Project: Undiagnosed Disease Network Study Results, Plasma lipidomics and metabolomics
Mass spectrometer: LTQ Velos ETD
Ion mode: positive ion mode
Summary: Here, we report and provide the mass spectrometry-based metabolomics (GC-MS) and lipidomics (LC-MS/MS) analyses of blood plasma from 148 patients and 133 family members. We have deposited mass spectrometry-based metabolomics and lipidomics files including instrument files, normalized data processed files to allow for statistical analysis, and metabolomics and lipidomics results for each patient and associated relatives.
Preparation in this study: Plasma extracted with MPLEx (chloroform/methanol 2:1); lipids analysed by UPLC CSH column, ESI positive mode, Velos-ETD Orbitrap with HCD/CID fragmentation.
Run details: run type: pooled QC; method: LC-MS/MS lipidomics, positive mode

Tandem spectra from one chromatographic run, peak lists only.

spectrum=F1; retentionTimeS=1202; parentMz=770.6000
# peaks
(186.0668, 4),
(185.0630, 20),
(184.0799, 100)
$$$$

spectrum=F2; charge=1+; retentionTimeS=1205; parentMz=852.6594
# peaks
(835.8225, 12),
(834.8911, 9),
(833.8170, 7),
(832.6975, 15),
(822.7770, 13),
(820.7714, 7),
(816.7177, 10),
(794.6135, 100),
(793.5090, 65),
(792.5910, 38),
(757.7759, 7),
(735.6411, 36),
(734.7833, 16),
(669.7683, 14),
(551.4911, 11),
(490.4730, 13),
(283.2793, 7),
(279.1322, 18)
$$$$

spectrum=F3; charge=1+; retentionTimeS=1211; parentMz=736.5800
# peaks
(186.0781, 10),
(185.0774, 25),
(184.0738, 100),
(125.0001, 4)
$$$$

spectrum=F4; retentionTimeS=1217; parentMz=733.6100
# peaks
(186.0781, 11),
(185.0773, 27),
(184.0738, 100)
$$$$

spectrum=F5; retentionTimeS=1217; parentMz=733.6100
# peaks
(715.6598, 24),
(609.6605, 3),
(186.0555, 11),
(185.0582, 30),
(184.0303, 100)
$$$$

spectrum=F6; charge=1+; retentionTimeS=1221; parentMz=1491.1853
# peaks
(943.6951, 100),
(774.6791, 8),
(760.6559, 69),
(745.6805, 3),
(731.6473, 50)
$$$$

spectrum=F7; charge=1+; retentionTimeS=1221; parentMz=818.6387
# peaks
(818.6304, 3),
(760.7263, 100),
(759.7126, 15),
(758.9850, 2),
(690.2008, 5),
(677.5374, 3),
(184.1792, 20)
$$$$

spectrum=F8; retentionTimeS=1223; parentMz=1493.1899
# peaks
(1434.2264, 2),
(945.6663, 64),
(944.7012, 100),
(943.7292, 38),
(943.0059, 3),
(864.7898, 2),
(776.6927, 4),
(775.6753, 9),
(774.6871, 5),
(762.6299, 31),
(761.6258, 62),
(760.5995, 39),
(746.7874, 3),
(733.6367, 23),
(732.6274, 47),
(731.6189, 28)
$$$$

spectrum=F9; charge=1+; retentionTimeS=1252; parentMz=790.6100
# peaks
(187.0816, 7),
(186.0782, 37),
(185.0774, 38),
(184.0738, 100),
(125.0000, 4)
$$$$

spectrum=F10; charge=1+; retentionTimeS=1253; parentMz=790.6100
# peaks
(187.0749, 6),
(186.0902, 35),
(185.0743, 43),
(184.0564, 100)
$$$$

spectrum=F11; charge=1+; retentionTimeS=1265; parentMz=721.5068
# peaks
(703.6849, 8),
(685.7473, 5),
(663.7305, 5),
(661.5937, 8),
(598.5880, 7),
(597.6521, 18),
(596.7242, 5),
(580.5896, 5),
(579.5728, 6),
(575.7133, 8),
(477.3484, 4),
(283.2692, 5),
(280.2493, 6),
(237.2194, 4),
(197.2171, 4),
(186.1499, 8),
(185.1316, 14),
(184.0764, 100)
$$$$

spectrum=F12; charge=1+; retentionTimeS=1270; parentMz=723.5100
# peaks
(706.6400, 20),
(705.6885, 31),
(704.8520, 7),
(664.6191, 100),
(663.6244, 68),
(662.9298, 6),
(625.6295, 47),
(603.6111, 10),
(599.6273, 72),
(598.7040, 20),
(593.3483, 11),
(582.2161, 7),
(577.7558, 9),
(535.5890, 7),
(457.2458, 7),
(186.1099, 6),
(185.1255, 12),
(183.9909, 16)
$$$$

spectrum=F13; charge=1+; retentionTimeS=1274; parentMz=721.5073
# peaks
(186.0783, 15),
(185.0774, 27),
(184.0738, 100)
$$$$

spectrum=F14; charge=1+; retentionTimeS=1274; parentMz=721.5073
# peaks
(703.6409, 4),
(591.3421, 4),
(580.7763, 2),
(482.2252, 3),
(480.4025, 5),
(479.1387, 2),
(441.2846, 2),
(297.2030, 2),
(187.0629, 2),
(186.0827, 16),
(185.0754, 28),
(184.0708, 100)
$$$$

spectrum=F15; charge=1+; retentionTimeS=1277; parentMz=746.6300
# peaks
(746.6270, 3),
(728.6846, 8),
(605.5540, 61),
(604.5914, 9),
(603.5531, 5),
(185.0632, 16),
(184.0225, 100)
$$$$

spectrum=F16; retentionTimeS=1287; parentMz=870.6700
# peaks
(853.6526, 2),
(852.8509, 4),
(834.7376, 3),
(812.6801, 100),
(811.6343, 22),
(810.5834, 2),
(685.6620, 4),
(528.4196, 2),
(490.4398, 7),
(184.1680, 4)
$$$$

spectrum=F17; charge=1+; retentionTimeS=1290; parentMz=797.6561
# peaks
(779.7654, 15),
(738.6706, 5),
(737.6589, 6),
(186.0646, 2),
(185.0568, 6),
(184.0969, 100)
$$$$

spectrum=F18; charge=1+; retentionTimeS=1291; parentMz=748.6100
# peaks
(748.6044, 3),
(186.0314, 4),
(185.0403, 20),
(184.0357, 100)
$$$$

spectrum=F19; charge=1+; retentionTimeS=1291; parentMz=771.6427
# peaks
(753.8607, 12),
(712.6543, 6),
(711.6629, 19),
(710.7809, 3),
(630.7615, 2),
(185.1365, 2),
(184.0876, 100)
$$$$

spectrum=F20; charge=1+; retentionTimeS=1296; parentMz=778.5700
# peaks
(760.6298, 31),
(759.6274, 11),
(734.5599, 3),
(637.6137, 9),
(418.3526, 10),
(394.2738, 19),
(393.3000, 56),
(392.3196, 55),
(390.3148, 100),
(389.3694, 37),
(387.3272, 11),
(386.3052, 18),
(385.3208, 12),
(364.2850, 3)
$$$$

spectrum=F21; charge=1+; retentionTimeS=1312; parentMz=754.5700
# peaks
(736.6252, 40),
(735.6768, 7),
(394.3159, 57),
(393.3463, 100),
(392.3247, 68),
(363.2921, 17),
(362.2722, 23),
(361.2972, 14)
$$$$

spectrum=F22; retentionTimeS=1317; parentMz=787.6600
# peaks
(769.6888, 18),
(768.7887, 4),
(766.6625, 3),
(727.5052, 2),
(186.1160, 7),
(185.0778, 20),
(184.0646, 100)
$$$$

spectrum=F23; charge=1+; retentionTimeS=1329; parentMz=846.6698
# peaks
(838.2470, 3),
(837.3783, 4),
(816.4703, 13),
(788.7120, 100),
(787.6512, 56),
(704.8899, 3),
(663.7357, 3),
(661.7212, 23),
(531.8837, 2),
(184.2221, 4)
$$$$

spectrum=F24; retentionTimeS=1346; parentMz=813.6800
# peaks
(795.8642, 17),
(794.7947, 9),
(755.7885, 3),
(754.7152, 3),
(753.6928, 8),
(186.1589, 7),
(185.0574, 22),
(184.0892, 100)
$$$$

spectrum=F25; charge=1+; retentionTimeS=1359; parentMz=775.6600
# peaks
(757.7043, 9),
(756.7315, 16),
(186.0237, 4),
(185.0279, 20),
(184.0817, 100)
$$$$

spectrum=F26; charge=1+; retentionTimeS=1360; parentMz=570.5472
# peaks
(553.4471, 8),
(496.5853, 8),
(328.3509, 20),
(299.2435, 47),
(272.3132, 100),
(254.3144, 24),
(225.1978, 46),
(172.2223, 3),
(151.1414, 3),
(149.1520, 6),
(137.1406, 5),
(135.1323, 7),
(123.1318, 5),
(121.1202, 4)
$$$$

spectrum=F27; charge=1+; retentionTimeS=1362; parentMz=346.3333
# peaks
(328.2824, 8),
(290.3235, 6),
(272.3178, 100),
(254.2764, 57),
(253.2983, 12),
(163.1508, 6),
(136.0852, 4),
(135.0640, 21),
(122.1077, 5),
(121.1399, 15),
(109.1242, 5),
(99.1114, 6),
(98.1346, 5),
(97.1118, 8),
(96.1267, 5),
(95.0719, 7),
(83.0846, 5),
(81.0851, 8)
$$$$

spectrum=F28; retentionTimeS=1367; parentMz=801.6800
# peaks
(783.8210, 7),
(782.8721, 17),
(759.6747, 3),
(186.0428, 3),
(185.0211, 16),
(184.1190, 100)
$$$$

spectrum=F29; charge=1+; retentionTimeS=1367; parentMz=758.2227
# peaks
(429.0893, 8),
(415.0380, 27),
(359.0294, 30),
(355.0710, 23),
(344.9772, 10),
(341.0188, 33),
(326.9671, 5),
(299.0626, 40),
(285.0106, 8),
(283.2637, 5),
(281.0518, 48),
(239.0956, 9),
(225.0436, 16),
(221.0851, 24),
(184.0739, 100),
(167.0559, 5),
(149.0453, 34),
(147.0662, 7)
$$$$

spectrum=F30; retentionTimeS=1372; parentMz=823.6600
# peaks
(823.6571, 31),
(764.5845, 100),
(763.5828, 34),
(762.5804, 2),
(640.5930, 82),
(639.5900, 39),
(638.5856, 9),
(618.6032, 3),
(185.0776, 6),
(184.0739, 56),
(146.9823, 9)
$$$$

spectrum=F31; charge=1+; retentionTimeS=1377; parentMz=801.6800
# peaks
(801.6726, 5),
(783.7191, 7),
(782.7383, 12),
(186.0384, 3),
(185.0392, 13),
(184.0518, 100)
$$$$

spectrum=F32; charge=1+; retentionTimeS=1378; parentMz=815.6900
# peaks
(797.5787, 2),
(186.0782, 8),
(185.0772, 23),
(184.0737, 100),
(146.9823, 3),
(125.0001, 5)
$$$$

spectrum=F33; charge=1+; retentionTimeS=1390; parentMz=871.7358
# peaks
(857.4432, 6),
(855.6452, 8),
(854.6412, 8),
(853.8037, 18),
(845.6904, 4),
(826.7078, 3),
(813.6229, 63),
(812.5229, 70),
(809.8130, 6),
(723.7570, 4),
(689.5616, 13),
(688.5388, 100),
(681.4587, 6),
(615.3665, 4),
(573.4127, 4),
(572.4794, 5),
(563.3906, 6),
(530.5270, 4)
$$$$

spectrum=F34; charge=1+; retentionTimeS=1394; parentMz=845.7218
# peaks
(638.3948, 3),
(637.3574, 3),
(631.6218, 3),
(630.6281, 4),
(613.6115, 10),
(612.6073, 14),
(521.8325, 16),
(521.3331, 15),
(520.8318, 6),
(492.2948, 3),
(491.7986, 3),
(369.9772, 4),
(264.2697, 6),
(215.0307, 5),
(186.0779, 4),
(185.0767, 11),
(184.0738, 100),
(104.1069, 9)
$$$$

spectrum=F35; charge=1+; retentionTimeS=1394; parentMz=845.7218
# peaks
(837.1878, 48),
(836.4072, 100),
(827.6046, 16),
(816.7938, 14),
(815.9738, 32),
(806.9053, 11),
(786.3840, 4),
(754.7256, 4),
(631.6354, 17),
(630.6351, 30),
(612.6799, 6),
(607.4115, 4),
(531.4271, 5),
(530.8127, 16),
(530.2008, 25),
(522.4477, 4),
(521.1649, 7),
(184.0971, 14)
$$$$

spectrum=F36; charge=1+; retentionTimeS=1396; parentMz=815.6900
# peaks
(797.7083, 33),
(186.1446, 9),
(185.0500, 31),
(184.0173, 100)
$$$$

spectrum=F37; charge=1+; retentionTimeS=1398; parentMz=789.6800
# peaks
(771.7930, 10),
(770.7171, 14),
(186.1335, 3),
(185.0602, 18),
(184.0466, 100)
$$$$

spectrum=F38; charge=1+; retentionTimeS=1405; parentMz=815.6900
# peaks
(797.8922, 26),
(796.9108, 3),
(186.0937, 8),
(185.0701, 24),
(184.0626, 100)
$$$$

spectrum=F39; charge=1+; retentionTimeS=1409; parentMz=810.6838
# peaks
(751.5827, 32),
(750.5800, 22),
(627.5899, 67),
(626.5850, 54),
(283.2643, 3),
(278.2852, 3),
(264.2693, 5),
(262.2542, 3),
(185.0776, 3),
(184.0739, 100),
(146.9824, 15),
(124.9997, 3)
$$$$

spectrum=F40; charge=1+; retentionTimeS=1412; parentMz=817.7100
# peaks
(817.7045, 21),
(799.7165, 19),
(788.7026, 4),
(774.7369, 2),
(761.6884, 2),
(757.6069, 2),
(186.0877, 9),
(185.0592, 25),
(184.0634, 100)
$$$$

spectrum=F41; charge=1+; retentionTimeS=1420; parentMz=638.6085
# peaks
(638.6161, 94),
(620.6719, 3),
(356.3531, 5),
(328.3435, 3),
(311.3115, 100),
(283.2502, 85)
$$$$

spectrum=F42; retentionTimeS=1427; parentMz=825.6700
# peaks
(825.6761, 26),
(766.6003, 100),
(765.5986, 28),
(642.6088, 73),
(641.6058, 31),
(640.6017, 8),
(146.9823, 7)
$$$$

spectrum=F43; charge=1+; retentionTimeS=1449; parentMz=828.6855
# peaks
(811.6557, 3),
(810.9010, 4),
(799.4582, 21),
(798.5304, 25),
(769.7415, 5),
(768.7318, 10),
(633.7717, 2),
(632.7466, 2),
(566.5380, 3),
(184.0719, 100)
$$$$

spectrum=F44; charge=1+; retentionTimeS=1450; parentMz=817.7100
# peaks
(799.7814, 28),
(798.8527, 3),
(186.0677, 9),
(185.0688, 27),
(184.0746, 100)
$$$$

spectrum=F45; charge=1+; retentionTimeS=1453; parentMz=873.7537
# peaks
(864.2914, 26),
(856.7817, 40),
(855.6418, 100),
(843.6453, 11),
(838.8271, 23),
(837.9068, 44),
(815.6771, 31),
(814.6409, 25),
(813.7851, 23),
(779.6680, 12),
(745.5509, 10),
(743.7008, 25),
(705.8616, 10),
(690.7289, 24),
(689.8547, 26),
(635.4050, 36),
(634.4329, 12),
(599.3782, 31)
$$$$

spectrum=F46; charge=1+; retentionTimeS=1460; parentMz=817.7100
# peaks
(799.7545, 26),
(186.0409, 8),
(185.0393, 25),
(184.0497, 100)
$$$$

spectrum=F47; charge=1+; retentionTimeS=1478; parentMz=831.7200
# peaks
(813.7713, 20),
(813.0658, 3),
(771.5922, 2),
(186.0204, 6),
(185.0091, 21),
(184.0487, 100)
$$$$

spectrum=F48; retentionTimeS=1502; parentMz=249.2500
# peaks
(231.1509, 14),
(207.1552, 2),
(203.2213, 3),
(189.1602, 3),
(132.1326, 100),
(118.1258, 29)
$$$$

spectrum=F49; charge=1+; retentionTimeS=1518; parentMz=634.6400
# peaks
(634.6459, 6),
(616.6390, 15),
(615.6277, 3),
(370.3968, 2),
(369.3935, 4),
(368.3897, 8),
(284.2858, 7),
(283.2835, 25),
(282.2801, 20),
(266.2761, 27),
(265.2726, 100),
(264.2694, 78),
(254.2761, 4),
(253.2730, 12),
(252.2697, 10)
$$$$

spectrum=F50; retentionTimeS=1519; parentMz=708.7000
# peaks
(691.6092, 32),
(690.5826, 77),
(681.6638, 4),
(673.4604, 6),
(672.4142, 8),
(663.3968, 44),
(651.7862, 4),
(650.6750, 100),
(649.5806, 6),
(648.4948, 8),
(632.7466, 33),
(620.5342, 3),
(523.4857, 4),
(519.3900, 3),
(411.4331, 6),
(392.0511, 3),
(325.1243, 4),
(311.3222, 6)
$$$$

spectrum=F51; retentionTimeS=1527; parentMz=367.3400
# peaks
(349.2187, 49),
(311.2966, 26),
(255.2112, 63),
(247.2341, 29),
(241.1826, 80),
(233.2871, 28),
(227.1960, 32),
(219.2213, 65),
(213.1562, 33),
(201.1550, 29),
(199.1474, 27),
(187.1328, 39),
(173.1237, 46),
(161.1502, 33),
(159.1206, 98),
(147.1324, 74),
(145.1121, 100),
(133.0851, 63)
$$$$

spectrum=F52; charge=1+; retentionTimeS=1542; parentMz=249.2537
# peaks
(231.1748, 12),
(207.0700, 3),
(203.1475, 2),
(189.1601, 2),
(132.1217, 100),
(118.1251, 30)
$$$$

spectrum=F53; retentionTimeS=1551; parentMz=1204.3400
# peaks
(1187.2518, 38),
(1186.3727, 18),
(505.1351, 31),
(504.1030, 27),
(503.0641, 45),
(431.0734, 43),
(430.0784, 53),
(429.0811, 100),
(358.9838, 13),
(357.0622, 31),
(356.1273, 26),
(355.0293, 70),
(342.0100, 19),
(341.1102, 32),
(325.0536, 11),
(299.0878, 12),
(281.9337, 10),
(281.0175, 41)
$$$$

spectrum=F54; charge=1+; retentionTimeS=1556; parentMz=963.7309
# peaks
(946.8289, 4),
(945.8009, 24),
(655.5562, 100),
(347.3001, 15),
(291.2464, 23)
$$$$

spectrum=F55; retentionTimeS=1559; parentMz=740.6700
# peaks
(723.6843, 14),
(722.7970, 100),
(704.7570, 11),
(551.5644, 6),
(550.5676, 4),
(523.4882, 43),
(522.5224, 31),
(521.5309, 9),
(495.4977, 6),
(494.4771, 6),
(469.4245, 2),
(468.4489, 3),
(467.4324, 4),
(466.4545, 3),
(441.4229, 24),
(440.4296, 32),
(439.4043, 13)
$$$$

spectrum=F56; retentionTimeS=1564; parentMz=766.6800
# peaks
(749.6808, 26),
(748.6914, 9),
(577.5494, 28),
(576.6099, 19),
(549.5016, 44),
(548.4938, 29),
(547.5067, 8),
(521.4670, 46),
(520.4615, 39),
(519.4797, 13),
(493.4435, 22),
(492.4335, 24),
(491.4259, 9),
(469.4366, 76),
(468.4134, 100),
(467.4458, 59),
(466.4155, 22),
(465.4155, 11)
$$$$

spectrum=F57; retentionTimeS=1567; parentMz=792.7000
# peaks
(775.7809, 100),
(774.7927, 36),
(757.7530, 13),
(603.5927, 62),
(602.6048, 47),
(601.6126, 11),
(575.5693, 14),
(574.5361, 12),
(548.5465, 5),
(547.5031, 7),
(546.5181, 8),
(521.4652, 10),
(520.4844, 12),
(495.4815, 44),
(494.4903, 62),
(493.4689, 62),
(492.4783, 44),
(491.4973, 22)
$$$$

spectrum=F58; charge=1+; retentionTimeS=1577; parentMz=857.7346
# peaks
(745.0075, 36),
(542.2521, 33),
(538.4870, 42),
(435.8962, 29),
(295.8762, 30),
(273.0827, 26),
(238.8767, 34),
(224.0844, 29),
(187.9977, 26),
(184.0740, 87),
(162.1875, 27),
(125.1446, 26),
(121.1013, 41),
(109.1004, 49),
(95.0856, 100)
$$$$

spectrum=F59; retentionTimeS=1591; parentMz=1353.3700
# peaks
(1336.4785, 16),
(1335.6648, 27),
(506.1915, 19),
(505.1739, 17),
(504.2061, 27),
(503.2488, 42),
(432.1281, 22),
(431.1094, 58),
(430.1637, 59),
(429.1461, 91),
(359.1372, 15),
(357.0513, 34),
(356.0777, 54),
(355.0678, 100),
(342.1158, 18),
(341.0184, 27),
(325.0668, 15),
(281.0960, 25)
$$$$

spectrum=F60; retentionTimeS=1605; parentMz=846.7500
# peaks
(829.8250, 100),
(828.9475, 23),
(811.8781, 7),
(603.5863, 3),
(602.5669, 2),
(601.5756, 22),
(600.6109, 21),
(599.6452, 6),
(575.5587, 8),
(574.5554, 8),
(573.6109, 3),
(551.5435, 2),
(550.5404, 3),
(549.5328, 26),
(548.5725, 32),
(547.5978, 15),
(546.5827, 5)
$$$$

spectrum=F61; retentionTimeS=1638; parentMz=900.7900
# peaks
(884.5875, 2),
(883.8112, 80),
(883.0153, 100),
(865.9068, 5),
(864.8847, 6),
(604.5775, 4),
(603.5518, 27),
(602.6199, 59),
(601.7114, 41),
(600.7776, 42),
(599.8347, 17)
$$$$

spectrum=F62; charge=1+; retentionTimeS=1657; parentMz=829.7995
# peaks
(813.8622, 6),
(812.8767, 6),
(572.3976, 5),
(571.4921, 77),
(570.8332, 100),
(570.2005, 9),
(524.5629, 28),
(523.6691, 45)
$$$$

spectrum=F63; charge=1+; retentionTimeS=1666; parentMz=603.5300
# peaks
(585.6526, 9),
(584.6455, 22),
(547.6280, 27),
(546.6257, 81),
(529.5947, 40),
(528.5967, 66),
(527.6588, 9),
(511.6247, 9),
(510.6110, 21),
(340.3911, 33),
(339.3979, 59),
(337.3775, 14),
(322.3650, 16),
(321.3695, 50),
(320.3992, 100),
(319.3939, 88),
(302.3620, 8),
(246.3008, 19)
$$$$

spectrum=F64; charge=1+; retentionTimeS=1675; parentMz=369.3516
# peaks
(287.2609, 59),
(273.2247, 41),
(259.2427, 59),
(257.2398, 54),
(247.2204, 32),
(243.2195, 100),
(233.2195, 65),
(229.1673, 33),
(219.2216, 30),
(215.1559, 40),
(205.1750, 22),
(203.1767, 48),
(189.1277, 44),
(175.1473, 37),
(161.1450, 67),
(149.1229, 34),
(147.1098, 43),
(135.1072, 56)
$$$$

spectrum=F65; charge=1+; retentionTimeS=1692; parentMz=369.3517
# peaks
(287.3010, 63),
(273.3134, 46),
(259.2398, 55),
(257.2463, 55),
(247.2441, 24),
(243.2162, 100),
(233.2306, 66),
(229.1924, 31),
(219.2246, 31),
(215.1859, 39),
(205.1877, 24),
(203.2132, 55),
(189.1675, 50),
(175.1385, 39),
(161.1698, 72),
(149.1699, 35),
(147.1142, 51),
(135.1476, 53)
$$$$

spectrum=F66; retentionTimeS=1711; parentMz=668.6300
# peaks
(651.7440, 11),
(650.7256, 18),
(371.3485, 69),
(370.3835, 100),
(369.4064, 41),
(311.3484, 22),
(283.2723, 22)
$$$$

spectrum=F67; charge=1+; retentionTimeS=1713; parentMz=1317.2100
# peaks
(1315.2462, 14),
(1300.5267, 26),
(1299.8593, 100),
(1298.5776, 32),
(1282.3820, 27),
(1280.2393, 33),
(1279.3007, 27),
(1260.9009, 26),
(1256.9299, 19),
(1194.6423, 17),
(1139.3114, 13),
(989.8158, 24),
(870.3690, 23),
(815.5381, 32),
(749.0646, 12),
(725.5483, 12),
(626.6294, 10),
(437.3257, 18)
$$$$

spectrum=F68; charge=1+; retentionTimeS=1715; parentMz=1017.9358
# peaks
(737.7590, 3),
(729.7064, 4),
(661.6227, 3),
(649.5894, 58),
(647.6136, 27),
(635.6922, 2),
(565.5470, 7),
(493.4758, 8),
(369.3503, 100),
(287.2343, 2),
(243.1882, 3)
$$$$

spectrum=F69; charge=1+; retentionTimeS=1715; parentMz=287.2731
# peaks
(259.2813, 13),
(231.2037, 56),
(217.1862, 46),
(205.1910, 30),
(203.1821, 59),
(191.1887, 37),
(189.1623, 48),
(179.1728, 12),
(177.1621, 27),
(175.1378, 100),
(163.1199, 16),
(161.1558, 46),
(149.1399, 22),
(147.1139, 25),
(135.0929, 56),
(121.1094, 22),
(109.1097, 16),
(95.1263, 17)
$$$$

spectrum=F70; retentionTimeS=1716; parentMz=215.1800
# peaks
(197.2102, 4),
(187.1472, 81),
(173.1550, 48),
(169.1720, 2),
(159.1228, 100),
(147.1869, 20),
(145.0964, 54),
(133.0893, 84),
(131.1080, 14),
(123.1550, 4),
(121.1115, 31),
(119.0870, 52),
(95.1334, 13),
(81.0915, 14)
$$$$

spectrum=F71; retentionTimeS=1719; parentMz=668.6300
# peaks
(668.6201, 70),
(650.6432, 16),
(476.9262, 6),
(434.6698, 5),
(416.4466, 7),
(368.8835, 6),
(353.0843, 6),
(350.3704, 6),
(327.2076, 5),
(312.2994, 9),
(311.2948, 100),
(283.2635, 94),
(271.2675, 6),
(246.2352, 5),
(103.0290, 5)
$$$$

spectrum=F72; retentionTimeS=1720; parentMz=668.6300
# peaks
(651.6830, 13),
(650.7957, 19),
(632.8400, 3),
(610.6357, 4),
(530.4614, 2),
(371.3712, 63),
(370.3851, 100),
(369.3581, 43),
(311.2756, 39),
(283.2516, 38)
$$$$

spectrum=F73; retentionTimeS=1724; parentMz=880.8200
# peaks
(863.8923, 19),
(862.8858, 6),
(607.6394, 79),
(606.6639, 89),
(605.6694, 26),
(581.5880, 64),
(580.6297, 84),
(579.6481, 100),
(578.6494, 85),
(577.6771, 32),
(553.6689, 3),
(552.6062, 4),
(551.6288, 2)
$$$$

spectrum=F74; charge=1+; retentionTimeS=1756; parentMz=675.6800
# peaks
(658.6313, 4),
(370.3615, 4),
(369.4071, 3),
(307.2645, 33),
(306.2721, 100),
(305.2609, 78)
$$$$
